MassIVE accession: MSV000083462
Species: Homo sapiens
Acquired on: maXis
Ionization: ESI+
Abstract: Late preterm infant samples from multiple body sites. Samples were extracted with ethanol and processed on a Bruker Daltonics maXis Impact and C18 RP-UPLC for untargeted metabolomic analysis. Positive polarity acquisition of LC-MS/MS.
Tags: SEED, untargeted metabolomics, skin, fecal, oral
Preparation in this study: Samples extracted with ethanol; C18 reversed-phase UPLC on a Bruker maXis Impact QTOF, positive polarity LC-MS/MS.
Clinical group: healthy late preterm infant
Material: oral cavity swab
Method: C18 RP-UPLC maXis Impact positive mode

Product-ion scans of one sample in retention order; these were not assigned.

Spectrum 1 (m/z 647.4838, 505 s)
#Ion m/z, RA (%)
89.0623, 1
133.0838, 1
177.1167, 1
310.1639, 2
337.1113, 31
338.1159, 5
644.4085, 4
645.4036, 2
647.4836, 100

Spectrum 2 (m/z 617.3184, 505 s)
#Ion m/z, RA (%)
179.0714, 9
259.0387, 12
269.1417, 16
315.1026, 25
389.1783, 14
478.0002, 10
540.0164, 30
558.0280, 12
561.2557, 11
617.3178, 100

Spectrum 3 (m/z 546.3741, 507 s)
#Ion m/z, RA (%)
177.0570, 17
179.0736, 17
207.0688, 14
223.0635, 49
251.0595, 100
252.0643, 13
269.0693, 24
279.1266, 11
325.1336, 19
543.3961, 27

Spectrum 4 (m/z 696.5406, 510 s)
#Ion m/z, RA (%)
133.0878, 8
309.2841, 100
310.2890, 22

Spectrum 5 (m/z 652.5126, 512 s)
#Ion m/z, RA (%)
133.0885, 8
309.2839, 100
310.2873, 23
337.1110, 89
338.1151, 14

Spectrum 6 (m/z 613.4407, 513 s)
#Ion m/z, RA (%)
309.2836, 1
310.2869, 2
311.2900, 1
317.1803, 1
459.2812, 1
611.4189, 15
611.9202, 9
613.4403, 100

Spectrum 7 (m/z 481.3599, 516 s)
#Ion m/z, RA (%)
81.0736, 1
95.0871, 1
107.0866, 1
121.1035, 1
133.1056, 1
135.1200, 1
180.9931, 1
481.3593, 100

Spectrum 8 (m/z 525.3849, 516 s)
#Ion m/z, RA (%)
89.0616, 4
151.0785, 8
251.0592, 5
267.1234, 6
313.2785, 6
522.3611, 4
522.6020, 8
523.3694, 49
523.6053, 5
525.3855, 100

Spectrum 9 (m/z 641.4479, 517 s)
#Ion m/z, RA (%)
117.0930, 4
175.1353, 3
233.1767, 2
297.2857, 3
325.2043, 5
337.1120, 3
389.2548, 2
447.3004, 2
638.4362, 2
641.4479, 100

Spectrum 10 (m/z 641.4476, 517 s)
#Ion m/z, RA (%)
117.0933, 3
157.1062, 2
175.1365, 3
186.1274, 2
325.2046, 3
331.2141, 2
337.1111, 2
447.3017, 2
505.3395, 2
641.4483, 100

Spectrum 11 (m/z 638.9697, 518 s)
#Ion m/z, RA (%)
117.0933, 100
175.1354, 71
233.1775, 51
325.2039, 88
337.1117, 81
389.2588, 48
447.2990, 60
505.3403, 46
563.3874, 46
621.4352, 47

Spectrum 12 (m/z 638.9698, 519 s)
#Ion m/z, RA (%)
117.0933, 100
157.1252, 43
175.1358, 72
233.1795, 45
325.2047, 78
337.1087, 50
389.2563, 54
447.3004, 47
505.3442, 41
563.3848, 53

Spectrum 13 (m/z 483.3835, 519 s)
#Ion m/z, RA (%)
109.1035, 4
480.5592, 4
481.3693, 28
483.3888, 100

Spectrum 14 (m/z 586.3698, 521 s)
#Ion m/z, RA (%)
85.1033, 8
87.0448, 10
125.0033, 10
367.1194, 13
445.3205, 12
455.1727, 10
489.3502, 13
577.4009, 8
583.4231, 12
586.3699, 100

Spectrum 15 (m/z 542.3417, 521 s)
#Ion m/z, RA (%)
125.0009, 14
251.0564, 36
323.0881, 11
367.1149, 12
401.2936, 12
445.3220, 13
539.3848, 22
539.8812, 14
540.4135, 10
542.3413, 100

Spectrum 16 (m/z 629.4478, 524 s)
#Ion m/z, RA (%)
115.0772, 100
117.0921, 16
156.0980, 10
173.1185, 13
325.2022, 12
387.2404, 16
445.2854, 10
503.3260, 10
621.4318, 9
627.4549, 18

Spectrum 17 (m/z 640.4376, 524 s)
#Ion m/z, RA (%)
115.0770, 10
117.0939, 2
133.0863, 3
185.1186, 2
325.2057, 12
326.2094, 2
337.1086, 8
387.2424, 2
637.4022, 3
640.4398, 100

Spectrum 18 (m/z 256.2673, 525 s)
#Ion m/z, RA (%)
69.0717, 5
70.0655, 11
81.0732, 5
84.0839, 20
97.1037, 6
98.0962, 7
105.0353, 6
238.2539, 13
256.2676, 100

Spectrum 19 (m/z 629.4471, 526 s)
#Ion m/z, RA (%)
115.0781, 100
125.0010, 13
325.2057, 15
387.2409, 23
445.2845, 15
489.3474, 13
577.4017, 14
626.4176, 35
626.9267, 19
627.4569, 21

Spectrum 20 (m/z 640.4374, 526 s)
#Ion m/z, RA (%)
115.0772, 10
133.0872, 5
173.1192, 4
325.2039, 24
337.1104, 18
621.4365, 3
637.3769, 4
637.4191, 6
638.3743, 4
640.4391, 100

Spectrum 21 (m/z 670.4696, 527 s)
#Ion m/z, RA (%)
117.0922, 3
175.1356, 4
325.2025, 2
365.1382, 3
389.2567, 2
505.3484, 2
667.4542, 4
667.5234, 8
668.5240, 3
670.4689, 100

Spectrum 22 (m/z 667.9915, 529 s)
#Ion m/z, RA (%)
117.0930, 27
175.1354, 27
233.1780, 16
357.2666, 15
389.2574, 17
401.2928, 14
447.2982, 18
505.3416, 15
665.4506, 100
666.4540, 46

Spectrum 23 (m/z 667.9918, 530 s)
#Ion m/z, RA (%)
117.0930, 30
175.1359, 40
233.1785, 19
389.2575, 25
447.3025, 20
505.3437, 16
563.3868, 15
621.4330, 15
665.4492, 100
666.4492, 42

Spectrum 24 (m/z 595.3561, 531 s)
#Ion m/z, RA (%)
133.0900, 2
199.1389, 4
465.2264, 3
481.2122, 2
537.2761, 8
539.2937, 11
540.2935, 4
592.4086, 4
593.3394, 39
595.3559, 100

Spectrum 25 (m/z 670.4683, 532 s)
#Ion m/z, RA (%)
117.0928, 4
175.1365, 3
389.2574, 3
407.2108, 6
447.2996, 3
505.3442, 3
563.3909, 2
617.3173, 2
621.4263, 2
670.4697, 100

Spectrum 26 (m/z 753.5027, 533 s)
#Ion m/z, RA (%)
184.0763, 3
323.0924, 7
339.2547, 2
357.2668, 5
367.1201, 4
401.2942, 11
445.3226, 6
751.4458, 2
751.5154, 3
753.5025, 100

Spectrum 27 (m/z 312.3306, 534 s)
#Ion m/z, RA (%)
71.0480, 2
88.0783, 15
105.0351, 16
149.0617, 37
242.2882, 2
310.3141, 4
312.3308, 100

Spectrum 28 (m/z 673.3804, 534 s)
#Ion m/z, RA (%)
407.2117, 13
669.9626, 21
670.4685, 100
670.9713, 77
671.4720, 34
673.3802, 25

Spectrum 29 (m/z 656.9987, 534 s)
#Ion m/z, RA (%)
115.0769, 100
117.0929, 52
157.1255, 30
175.1354, 24
233.1791, 23
387.2415, 21
389.2570, 27
447.3010, 27
505.3462, 28
621.4269, 25

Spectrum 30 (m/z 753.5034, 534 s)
#Ion m/z, RA (%)
184.0778, 4
279.0647, 2
323.0897, 9
339.2570, 3
357.2686, 4
367.1201, 3
401.2942, 10
445.3216, 4
751.4642, 3
753.5026, 100

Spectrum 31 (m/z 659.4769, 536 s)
#Ion m/z, RA (%)
115.0768, 100
117.0921, 23
213.1156, 15
323.0830, 15
383.2108, 16
387.2443, 28
445.2793, 24
503.3200, 15
505.3422, 15
657.4987, 15

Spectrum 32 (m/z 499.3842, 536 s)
#Ion m/z, RA (%)
193.1222, 2
209.1191, 3
261.1139, 2
459.3309, 39
460.3335, 11
476.6620, 3
497.3598, 9
499.3843, 100

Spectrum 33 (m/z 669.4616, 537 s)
#Ion m/z, RA (%)
115.0774, 8
169.0153, 3
197.0104, 7
325.2032, 5
365.1395, 7
505.3416, 3
666.4517, 19
667.4498, 6
667.5029, 5
669.4604, 100

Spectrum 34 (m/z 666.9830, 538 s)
#Ion m/z, RA (%)
115.0773, 17
169.0154, 5
197.0093, 11
279.0621, 6
325.2005, 5
357.2658, 13
365.1412, 8
401.2934, 5
663.9066, 5
665.4484, 100

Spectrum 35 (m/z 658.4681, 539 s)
#Ion m/z, RA (%)
115.0765, 52
133.0873, 13
311.3002, 20
312.3025, 23
329.2007, 11
445.2812, 12
643.4652, 17
655.4455, 100
655.9433, 71
656.4503, 37

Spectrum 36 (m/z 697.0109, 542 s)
#Ion m/z, RA (%)
117.0928, 100
157.1065, 36
175.1344, 64
186.1267, 40
389.2561, 44
447.2995, 53
505.3423, 42
563.3848, 33
621.4280, 32
695.4847, 33

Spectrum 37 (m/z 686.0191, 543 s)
#Ion m/z, RA (%)
99.0820, 26
117.0924, 100
157.1237, 26
175.1343, 76
233.1781, 38
389.2570, 52
447.2994, 50
505.3422, 44
563.3820, 28
679.4685, 28

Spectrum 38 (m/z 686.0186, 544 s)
#Ion m/z, RA (%)
117.0926, 100
175.1354, 68
233.1771, 33
313.2017, 34
389.2552, 60
447.2991, 52
505.3442, 53
563.3865, 38
621.4276, 39
679.4746, 32

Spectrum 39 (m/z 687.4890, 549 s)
#Ion m/z, RA (%)
97.0664, 12
115.0767, 100
117.0922, 13
387.2404, 25
389.2523, 11
445.2846, 27
503.3213, 14
561.3656, 15
684.4606, 28
684.9688, 13

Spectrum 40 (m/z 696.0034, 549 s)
#Ion m/z, RA (%)
115.0770, 100
117.0924, 25
173.1195, 21
175.1353, 26
387.2407, 34
389.2564, 22
445.2838, 26
505.3418, 27
677.4642, 19
693.4674, 24

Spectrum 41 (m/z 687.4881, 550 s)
#Ion m/z, RA (%)
115.0767, 61
117.0927, 16
387.2399, 17
445.2824, 18
684.4659, 100
684.9673, 88
685.3271, 24
685.4695, 38
685.8366, 15
685.9731, 16

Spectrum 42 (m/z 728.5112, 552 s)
#Ion m/z, RA (%)
117.0932, 6
175.1359, 6
184.0748, 3
186.1278, 4
389.2590, 4
447.2990, 5
563.3809, 3
724.9808, 8
725.4846, 6
728.5106, 100

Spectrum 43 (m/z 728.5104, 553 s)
#Ion m/z, RA (%)
117.0924, 6
157.1055, 3
175.1350, 5
389.2559, 4
447.2986, 5
505.3423, 4
563.3831, 4
724.9818, 5
725.4811, 4
728.5100, 100

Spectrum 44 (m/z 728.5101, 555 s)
#Ion m/z, RA (%)
117.0922, 5
175.1348, 4
186.1261, 3
389.2556, 4
447.2985, 4
505.3413, 4
563.3852, 3
621.4276, 3
679.4720, 3
728.5107, 100

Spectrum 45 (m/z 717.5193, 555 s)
#Ion m/z, RA (%)
115.0770, 32
117.0927, 100
175.1349, 81
233.1777, 37
389.2552, 49
447.2984, 59
505.3403, 51
563.3833, 41
621.4269, 33
679.4703, 30

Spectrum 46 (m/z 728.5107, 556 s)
#Ion m/z, RA (%)
117.0925, 4
157.1068, 3
175.1348, 4
389.2562, 4
447.2976, 4
505.3415, 4
563.3847, 3
621.4294, 3
679.4688, 3
728.5103, 100

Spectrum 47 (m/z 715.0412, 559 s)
#Ion m/z, RA (%)
115.0766, 100
117.0925, 63
175.1348, 54
233.1772, 36
387.2398, 37
389.2548, 44
445.2820, 36
447.2998, 48
505.3414, 46
563.3856, 36

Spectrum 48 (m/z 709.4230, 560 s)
#Ion m/z, RA (%)
115.0768, 3
365.1409, 16
579.2855, 4
651.3464, 4
653.3608, 6
706.4788, 8
706.9777, 6
707.4090, 32
707.4757, 4
709.4244, 100

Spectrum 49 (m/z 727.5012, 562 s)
#Ion m/z, RA (%)
115.0761, 11
175.1343, 3
185.1186, 3
447.2981, 3
679.4726, 3
724.4036, 13
724.4901, 5
725.4302, 5
725.5019, 3
727.5019, 100

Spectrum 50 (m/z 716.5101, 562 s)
#Ion m/z, RA (%)
115.0768, 17
117.0925, 5
175.1348, 4
387.2383, 6
445.2850, 7
690.4781, 5
713.4874, 100
713.9890, 81
714.4916, 38
714.9908, 11

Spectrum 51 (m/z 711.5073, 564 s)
#Ion m/z, RA (%)
87.0463, 36
117.0926, 14
357.2651, 12
365.1388, 21
366.1422, 23
447.3032, 14
563.3861, 14
679.4610, 14
690.4830, 13
709.4725, 100

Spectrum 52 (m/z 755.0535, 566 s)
#Ion m/z, RA (%)
117.0922, 100
175.1346, 86
186.1260, 53
389.2562, 66
447.2982, 92
505.3403, 73
563.3833, 63
621.4258, 56
679.4682, 46
753.5009, 67

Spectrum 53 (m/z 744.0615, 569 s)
#Ion m/z, RA (%)
115.0769, 77
117.0923, 100
175.1346, 65
233.1775, 43
389.2555, 59
447.2987, 66
505.3397, 67
563.3814, 45
621.4265, 44
679.4727, 31

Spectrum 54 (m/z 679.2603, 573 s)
#Ion m/z, RA (%)
184.0762, 6
337.1087, 52
338.1098, 11
365.1402, 100
366.1436, 27
367.1450, 4
677.4943, 8

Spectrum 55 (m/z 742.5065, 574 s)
#Ion m/z, RA (%)
87.0451, 8
115.0759, 7
117.0923, 5
184.0754, 2
200.1239, 3
389.2555, 3
563.3781, 4
679.4723, 3
737.5086, 3
742.5070, 100

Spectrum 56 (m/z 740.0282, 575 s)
#Ion m/z, RA (%)
87.0455, 100
99.0832, 31
117.0925, 62
175.1335, 36
200.1245, 38
203.1313, 32
505.3427, 35
621.4235, 32
720.0093, 32
737.5118, 50

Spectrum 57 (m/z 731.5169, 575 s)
#Ion m/z, RA (%)
87.0454, 100
99.0806, 26
117.0921, 50
157.1223, 46
184.0743, 54
203.1289, 32
261.1721, 23
341.1994, 24
417.2494, 59
729.5224, 29

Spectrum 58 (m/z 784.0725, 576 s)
#Ion m/z, RA (%)
117.0918, 60
157.1061, 34
175.1344, 69
184.0750, 100
233.1759, 40
389.2556, 46
447.2967, 59
505.3395, 53
563.3843, 52
621.4262, 43

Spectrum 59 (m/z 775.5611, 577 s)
#Ion m/z, RA (%)
117.0923, 100
175.1346, 79
233.1766, 50
389.2556, 54
447.2979, 71
505.3406, 63
563.3817, 50
621.4244, 43
679.4698, 35
737.5122, 33

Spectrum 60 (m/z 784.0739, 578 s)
#Ion m/z, RA (%)
117.0924, 100
175.1348, 92
184.0752, 66
186.1260, 62
389.2547, 85
447.2976, 91
505.3397, 85
563.3821, 74
621.4249, 75
679.4685, 63
